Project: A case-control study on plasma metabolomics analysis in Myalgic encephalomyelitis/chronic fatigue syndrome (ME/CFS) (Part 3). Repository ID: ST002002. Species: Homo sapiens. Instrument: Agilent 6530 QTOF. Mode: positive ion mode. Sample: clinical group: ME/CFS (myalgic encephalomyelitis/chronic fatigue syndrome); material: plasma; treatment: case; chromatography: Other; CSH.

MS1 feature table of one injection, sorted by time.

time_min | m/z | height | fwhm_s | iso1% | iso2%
5.67 | 1610.150 | 4.3e3 | 11 | 82 | 63
5.67 | 178.120 | 4.1e3 | 29 | - | -
5.67 | 151.096 | 3.6e3 | 52 | - | -
5.67 | 566.943 | 3.5e3 | 33 | - | -
5.67 | 521.890 | 2.6e3 | 17 | - | -
5.67 | 821.083 | 2.4e3 | 5 | - | -
5.68 | 903.683 | 4.6e3 | 4 | - | -
5.68 | 1604.193 | 4.4e3 | 6 | 94 | 106
5.68 | 925.499 | 3.0e3 | 10 | - | -
5.68 | 393.296 | 2.4e3 | 6 | - | -
5.68 | 1213.877 | 2.4e3 | 3 | 74 | -
5.69 | 1582.198 | 7.3e3 | 7 | 104 | -
5.69 | 1640.171 | 3.1e3 | 4 | - | -
5.69 | 1535.178 | 2.9e3 | 6 | - | -
5.69 | 239.145 | 2.5e3 | 4 | - | -
5.69 | 928.516 | 2.3e3 | 4 | - | -
5.70 | 784.600 | 8.3e3 | 5 | - | -
5.70 | 824.574 | 6.3e3 | 6 | - | -
5.70 | 1595.675 | 5.4e3 | 4 | - | -
5.70 | 1230.355 | 3.9e3 | 5 | - | -
5.70 | 283.262 | 3.3e3 | 22 | - | -
5.70 | 1624.658 | 2.6e3 | 4 | - | -
5.70 | 1259.333 | 2.4e3 | 4 | - | -
5.70 | 941.704 | 2.3e3 | 6 | - | -
5.70 | 1583.675 | 8.1e3 | 4 | 130 | -
5.70 | 749.584 | 6.8e3 | 6 | - | -
5.70 | 1652.133 | 5.4e3 | 5 | 109 | 95
5.70 | 1308.470 | 5.0e3 | 6 | 69 | -
5.70 | 1655.135 | 3.1e3 | 4 | - | -
5.70 | 1653.622 | 2.6e3 | 3 | 199 | -
5.70 | 1024.529 | 2.4e3 | 5 | 85 | -
5.70 | 1586.190 | 2.4e3 | 7 | - | -
5.70 | 1404.311 | 2.3e3 | 6 | 135 | -
5.70 | 1663.146 | 2.3e3 | 5 | - | -
5.71 | 750.567 | 4.9e3 | 7 | - | -
5.71 | 1534.172 | 3.0e3 | 5 | - | -
5.72 | 1600.205 | 8.3e3 | 8 | 42 | -
5.72 | 1594.666 | 6.5e3 | 4 | - | -
5.72 | 1230.853 | 6.2e3 | 5 | 88 | -
5.72 | 903.693 | 5.1e3 | 6 | 60 | -
